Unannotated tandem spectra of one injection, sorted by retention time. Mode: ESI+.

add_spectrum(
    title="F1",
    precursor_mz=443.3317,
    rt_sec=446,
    mz=[103.009, 105.035, 151.075, 155.051, 175.114, 190.045, 191.174, 209.123, 249.260, 297.324, 312.300, 315.728, 318.887, 331.057, 337.216, 354.808, 361.327, 367.967, 373.824, 374.251, 383.261, 397.274, 403.171, 404.230, 423.220, 426.350, 427.337, 443.334],
    ab=[42, 37, 51, 43, 36, 46, 39, 35, 45, 39, 39, 47, 41, 32, 35, 34, 36, 48, 37, 37, 42, 51, 47, 32, 33, 40, 44, 999]
)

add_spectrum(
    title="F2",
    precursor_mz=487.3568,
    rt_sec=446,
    mz=[123.038, 151.114, 171.084, 264.325, 268.131, 294.947, 296.206, 297.166, 320.674, 331.216, 335.216, 347.298, 352.312, 403.183, 421.183, 422.206, 445.317, 448.388, 453.405, 467.346, 473.950, 477.323, 484.306, 484.788, 485.118, 485.270, 485.327, 487.358],
    ab=[86, 79, 104, 140, 99, 79, 77, 81, 117, 86, 86, 90, 86, 108, 95, 99, 77, 95, 108, 95, 120, 99, 90, 92, 86, 77, 169, 999]
)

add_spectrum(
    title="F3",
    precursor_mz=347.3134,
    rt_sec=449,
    mz=[151.102, 167.086, 179.103, 271.043, 291.267, 345.239, 347.316],
    ab=[999, 642, 749, 642, 107, 803, 839]
)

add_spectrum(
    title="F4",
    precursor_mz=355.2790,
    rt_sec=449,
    mz=[134.089, 141.126, 143.088, 165.103, 171.108, 217.237, 220.940, 231.143, 240.116, 267.164, 302.045, 307.929, 313.293, 325.137, 331.297, 334.102, 335.307, 338.347, 351.729, 353.082, 353.264, 353.340, 355.280],
    ab=[104, 37, 91, 112, 147, 29, 94, 83, 169, 110, 137, 99, 147, 75, 94, 56, 129, 99, 75, 62, 209, 131, 999]
)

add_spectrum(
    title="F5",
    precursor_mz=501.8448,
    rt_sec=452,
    mz=[139.993, 184.890, 193.083, 233.132, 255.221, 269.158, 300.279, 319.029, 344.776, 345.290, 367.192, 382.657, 387.743, 418.361, 447.306, 465.207, 467.326, 482.384, 486.314, 493.335, 493.815, 494.339, 495.291, 499.349, 499.394, 499.462, 500.251, 501.847],
    ab=[470, 482, 433, 530, 554, 470, 409, 482, 409, 566, 494, 518, 494, 421, 482, 494, 566, 458, 458, 614, 530, 482, 602, 698, 433, 530, 770, 999]
)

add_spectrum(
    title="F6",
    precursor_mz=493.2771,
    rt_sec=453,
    mz=[149.143, 192.171, 199.173, 225.163, 286.914, 288.920, 306.191, 310.213, 324.656, 337.292, 381.289, 384.848, 386.251, 393.343, 395.319, 412.701, 413.199, 413.321, 414.321, 417.202, 430.725, 435.326, 437.313, 460.301, 460.789, 482.292, 490.289, 491.302],
    ab=[91, 108, 73, 73, 99, 86, 76, 108, 99, 97, 119, 86, 97, 78, 108, 78, 76, 999, 330, 106, 101, 86, 78, 88, 188, 97, 76, 104]
)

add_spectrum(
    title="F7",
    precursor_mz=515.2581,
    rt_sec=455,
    mz=[137.006, 191.133, 191.907, 217.192, 225.103, 261.105, 265.092, 275.147, 279.239, 328.190, 337.182, 351.333, 355.193, 361.221, 431.316, 435.370, 436.363, 457.333, 474.322, 476.943, 485.291, 489.161, 495.361, 496.425, 503.304, 513.306, 513.347, 515.260],
    ab=[153, 218, 274, 186, 153, 200, 205, 232, 209, 223, 205, 190, 190, 158, 214, 599, 223, 200, 190, 232, 228, 209, 214, 205, 251, 274, 163, 999]
)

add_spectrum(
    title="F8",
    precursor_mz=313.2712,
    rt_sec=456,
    mz=[89.087, 94.075, 105.068, 115.076, 129.099, 146.075, 148.008, 149.058, 161.091, 163.066, 165.095, 204.120, 213.190, 228.025, 239.242, 242.116, 255.101, 257.238, 269.901, 275.257, 311.160, 313.274],
    ab=[206, 162, 196, 245, 225, 240, 220, 211, 401, 147, 206, 157, 49, 162, 147, 88, 225, 240, 166, 201, 700, 999]
)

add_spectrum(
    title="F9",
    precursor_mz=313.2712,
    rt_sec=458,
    mz=[107.077, 135.043, 146.075, 149.060, 162.094, 177.058, 201.159, 234.868, 258.065, 266.705, 291.967, 311.155, 311.203, 311.280],
    ab=[478, 542, 297, 510, 393, 404, 340, 276, 64, 202, 393, 999, 414, 213]
)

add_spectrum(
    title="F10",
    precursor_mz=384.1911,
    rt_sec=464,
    mz=[131.085, 163.111, 188.137, 231.276, 273.265, 301.155, 338.349, 338.375, 368.384, 368.421, 371.890, 382.108, 382.298, 382.446, 384.194],
    ab=[184, 189, 109, 154, 259, 219, 194, 278, 239, 129, 249, 224, 224, 229, 999]
)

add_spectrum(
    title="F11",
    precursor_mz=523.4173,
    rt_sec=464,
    mz=[133.088, 177.111, 223.161, 265.134, 269.854, 283.183, 285.275, 318.929, 327.195, 328.659, 331.310, 333.287, 361.323, 381.726, 391.329, 396.357, 431.258, 436.365, 454.320, 458.551, 461.753, 467.334, 479.316, 484.200, 495.317, 506.390, 521.374, 521.828],
    ab=[599, 653, 413, 692, 413, 546, 852, 493, 999, 373, 692, 573, 466, 732, 493, 480, 480, 440, 533, 386, 386, 426, 573, 599, 799, 413, 919, 613]
)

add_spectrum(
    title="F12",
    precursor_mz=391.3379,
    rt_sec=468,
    mz=[115.867, 133.088, 135.057, 141.052, 177.108, 195.121, 195.800, 196.215, 197.123, 241.258, 250.786, 251.079, 278.253, 285.275, 286.281, 287.232, 292.732, 293.202, 320.320, 325.287, 326.272, 335.201, 344.258, 367.196, 388.695, 389.396, 391.342],
    ab=[373, 373, 380, 358, 380, 597, 112, 104, 313, 268, 365, 298, 231, 447, 276, 149, 127, 201, 343, 336, 276, 358, 283, 239, 253, 418, 999]
)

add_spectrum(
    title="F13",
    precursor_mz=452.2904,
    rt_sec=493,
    mz=[109.104, 123.043, 177.105, 190.119, 233.218, 245.079, 259.035, 267.154, 298.152, 325.280, 343.192, 355.697, 381.297, 382.300, 383.297, 391.192, 433.365, 438.810, 439.936, 440.914, 441.810, 443.374, 443.651, 449.282, 449.692, 449.830, 450.289, 450.324],
    ab=[376, 358, 358, 413, 413, 413, 348, 385, 623, 367, 422, 413, 999, 770, 358, 422, 431, 413, 367, 385, 468, 385, 385, 486, 358, 587, 495, 632]
)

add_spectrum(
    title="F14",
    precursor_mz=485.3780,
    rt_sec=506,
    mz=[96.097, 107.043, 108.053, 239.816, 316.212, 351.199, 357.166, 366.906, 377.221, 378.223, 378.661, 393.209, 395.684, 400.099, 411.396, 423.797, 433.074, 441.097, 446.884, 469.376, 470.381, 473.061, 478.027, 482.930, 483.246, 483.329, 483.371, 485.381],
    ab=[45, 24, 33, 39, 36, 29, 41, 25, 30, 30, 30, 25, 33, 29, 33, 27, 30, 47, 29, 32, 29, 30, 25, 39, 37, 29, 27, 999]
)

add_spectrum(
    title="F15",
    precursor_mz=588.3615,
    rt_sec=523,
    mz=[193.205, 231.121, 237.111, 307.216, 333.196, 334.186, 345.243, 345.740, 466.272, 509.323, 510.336, 510.848, 517.975, 524.450, 531.516, 532.376, 535.354, 554.368, 554.872, 555.372, 555.874, 556.367, 562.359, 565.346, 565.394, 584.869, 585.859, 588.359],
    ab=[45, 49, 36, 44, 36, 40, 40, 42, 37, 47, 43, 93, 37, 36, 35, 52, 35, 999, 733, 285, 83, 44, 44, 49, 35, 39, 48, 77]
)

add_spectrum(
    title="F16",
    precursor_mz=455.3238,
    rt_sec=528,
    mz=[80.047, 133.087, 155.101, 210.113, 211.114, 221.135, 221.156, 232.123, 254.143, 265.157, 296.686, 318.194, 329.187, 329.691, 330.193, 347.171, 358.268, 380.297, 386.352, 414.815, 415.318, 437.239, 444.337, 444.836, 445.343, 453.289, 453.342, 455.327],
    ab=[99, 152, 189, 185, 105, 209, 127, 110, 182, 95, 116, 336, 535, 305, 99, 97, 95, 94, 94, 99, 95, 130, 105, 103, 145, 97, 228, 999]
)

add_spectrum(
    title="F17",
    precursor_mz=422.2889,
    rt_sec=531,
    mz=[107.091, 121.103, 147.113, 175.151, 203.175, 213.166, 216.931, 217.192, 218.200, 226.950, 259.798, 274.171, 281.843, 297.227, 321.936, 327.261, 340.263, 341.373, 352.902, 357.147, 384.309, 411.306, 412.309, 412.798, 419.815, 420.060, 422.290],
    ab=[49, 39, 40, 40, 48, 36, 28, 28, 35, 33, 31, 36, 30, 33, 31, 65, 47, 37, 32, 26, 25, 38, 34, 47, 47, 29, 999]
)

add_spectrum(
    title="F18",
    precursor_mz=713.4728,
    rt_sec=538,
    mz=[94.866, 120.089, 135.050, 201.026, 283.148, 306.899, 314.982, 329.194, 399.251, 429.256, 443.869, 515.903, 539.387, 542.827, 583.233, 621.238, 645.410, 645.497, 646.488, 647.029, 647.500, 647.773, 687.121, 689.769, 694.570, 710.104, 710.990, 711.479],
    ab=[391, 251, 286, 328, 286, 259, 280, 300, 259, 314, 259, 286, 280, 342, 300, 300, 300, 999, 349, 280, 349, 335, 377, 398, 342, 363, 259, 475]
)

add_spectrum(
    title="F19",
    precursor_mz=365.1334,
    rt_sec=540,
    mz=[158.957, 189.154, 226.948, 230.786, 252.867, 281.900, 290.041, 321.861, 325.815, 334.014, 343.664, 346.222, 346.874, 347.111, 348.024, 348.158, 363.171, 365.136],
    ab=[121, 70, 376, 67, 51, 89, 78, 78, 86, 107, 35, 99, 35, 35, 35, 99, 86, 999]
)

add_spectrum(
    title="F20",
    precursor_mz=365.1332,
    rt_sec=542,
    mz=[90.108, 132.981, 158.963, 204.245, 226.952, 227.962, 243.092, 284.150, 294.930, 295.145, 302.750, 305.131, 313.680, 341.723, 363.172, 365.137],
    ab=[52, 48, 80, 43, 311, 36, 68, 38, 42, 43, 27, 51, 7, 51, 25, 999]
)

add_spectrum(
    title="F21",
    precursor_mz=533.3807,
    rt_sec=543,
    mz=[177.113, 209.112, 256.163, 317.222, 336.821, 352.775, 362.921, 385.340, 395.284, 405.343, 438.105, 442.406, 447.343, 470.144, 483.806, 501.351, 505.347, 509.333, 516.545, 526.061, 529.701, 530.297, 531.346, 531.438, 531.863, 533.379],
    ab=[50, 42, 73, 75, 67, 93, 52, 62, 44, 65, 55, 50, 72, 59, 53, 62, 59, 63, 46, 44, 55, 44, 228, 65, 70, 999]
)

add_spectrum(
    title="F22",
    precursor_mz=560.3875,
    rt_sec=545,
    mz=[226.944, 234.176, 250.143, 273.160, 304.151, 331.190, 423.879, 427.167, 429.190, 430.915, 453.036, 490.875, 495.357, 501.400, 525.339, 538.680, 545.859, 549.912, 557.354, 557.438, 557.908, 558.446, 560.388],
    ab=[115, 123, 115, 95, 123, 132, 101, 104, 121, 109, 101, 98, 129, 107, 166, 152, 118, 101, 118, 298, 171, 129, 999]
)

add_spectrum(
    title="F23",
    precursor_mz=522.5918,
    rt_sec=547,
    mz=[136.007, 149.121, 149.141, 165.123, 179.956, 184.889, 188.105, 194.064, 225.149, 270.311, 296.710, 298.344, 299.353, 329.230, 378.146, 388.865, 389.304, 397.266, 408.210, 420.228, 423.421, 501.013, 517.301, 517.922, 520.312, 520.571, 520.997, 522.596],
    ab=[77, 78, 33, 61, 71, 68, 84, 91, 66, 136, 51, 288, 51, 108, 70, 59, 56, 94, 59, 78, 56, 59, 38, 45, 52, 51, 112, 999]
)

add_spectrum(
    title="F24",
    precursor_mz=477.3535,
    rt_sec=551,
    mz=[110.102, 185.019, 253.142, 284.889, 299.046, 307.911, 419.241, 438.068, 438.768, 440.696, 459.315, 464.036, 475.172, 475.242, 475.272, 475.307, 475.341, 475.354, 475.366, 475.424, 477.349],
    ab=[150, 127, 119, 111, 123, 96, 115, 73, 61, 42, 77, 96, 138, 177, 169, 154, 138, 127, 119, 169, 999]
)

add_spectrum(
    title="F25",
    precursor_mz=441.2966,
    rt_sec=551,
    mz=[201.159, 226.947, 271.095, 273.042, 278.704, 315.137, 315.363, 319.146, 329.241, 376.893, 439.323, 439.377, 441.302],
    ab=[168, 105, 122, 215, 238, 134, 232, 232, 215, 192, 174, 157, 999]
)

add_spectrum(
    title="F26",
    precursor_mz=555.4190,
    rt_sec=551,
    mz=[117.956, 225.127, 245.780, 264.256, 299.348, 308.215, 354.893, 360.937, 392.227, 417.738, 431.315, 458.517, 475.831, 486.075, 491.391, 502.304, 512.008, 519.335, 524.350, 549.520, 551.593, 552.360, 552.458, 552.617, 553.334, 553.383, 553.596, 555.421],
    ab=[56, 64, 49, 70, 56, 66, 52, 58, 72, 60, 65, 70, 64, 57, 76, 52, 80, 61, 66, 74, 72, 149, 54, 68, 122, 61, 65, 999]
)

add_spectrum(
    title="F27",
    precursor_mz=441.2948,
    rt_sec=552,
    mz=[140.151, 221.117, 270.816, 306.895, 339.118, 397.828, 398.273, 439.340, 441.298],
    ab=[161, 190, 93, 125, 77, 122, 84, 103, 999]
)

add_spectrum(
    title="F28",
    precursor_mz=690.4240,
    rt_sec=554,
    mz=[201.870, 216.929, 309.279, 311.301, 335.292, 376.267, 395.216, 395.311, 468.944, 556.855, 621.431, 636.811, 647.185, 655.495, 655.948, 656.435, 656.935, 657.458, 668.085, 670.109, 680.427, 686.795, 687.129, 687.450, 687.780, 688.118, 688.478, 688.542],
    ab=[244, 260, 298, 308, 234, 282, 250, 234, 303, 361, 239, 234, 234, 271, 234, 999, 399, 287, 292, 271, 266, 292, 276, 516, 260, 361, 393, 287]
)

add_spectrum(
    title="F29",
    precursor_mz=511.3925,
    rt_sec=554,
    mz=[93.070, 198.966, 221.058, 242.927, 243.939, 284.324, 306.892, 311.935, 338.961, 420.423, 426.078, 441.297, 441.419, 457.363, 467.016, 469.350, 471.275, 474.322, 474.803, 476.470, 492.694, 494.462, 508.241, 508.394, 509.261, 509.508, 509.553, 511.395],
    ab=[117, 90, 59, 61, 68, 88, 74, 76, 82, 59, 96, 68, 96, 59, 63, 63, 80, 94, 86, 94, 68, 72, 59, 63, 63, 90, 66, 999]
)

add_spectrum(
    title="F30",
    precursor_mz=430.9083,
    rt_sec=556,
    mz=[108.075, 110.941, 150.156, 158.966, 169.157, 192.989, 197.128, 226.950, 227.964, 228.966, 292.919, 294.933, 296.942, 309.271, 311.188, 312.298, 319.213, 337.292, 337.712, 362.930, 362.970, 363.931, 365.138, 393.339, 411.396, 413.360, 428.314, 429.323],
    ab=[203, 219, 192, 529, 267, 240, 187, 999, 176, 219, 369, 379, 256, 171, 256, 198, 246, 182, 150, 176, 224, 224, 187, 187, 240, 176, 278, 305]
)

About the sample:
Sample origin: Homo sapiens
Acquired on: maXis
Study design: Skin swabs from many body sites of two healthy volunteers were analysed by LC-MS/MS to map the molecular composition of the skin surface in 3D. Beauty products used by the subjects and blanks are also included.
Preparation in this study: Moist swabs (50% ethanol), extracted in ethanol-water (1:1); reverse-phase C18 LC, ESI positive, Bruker maXis Impact MS/MS.
Method: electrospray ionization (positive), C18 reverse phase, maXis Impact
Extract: ethanol-water (1:1)
Clinical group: healthy
Material: skin swab
Study: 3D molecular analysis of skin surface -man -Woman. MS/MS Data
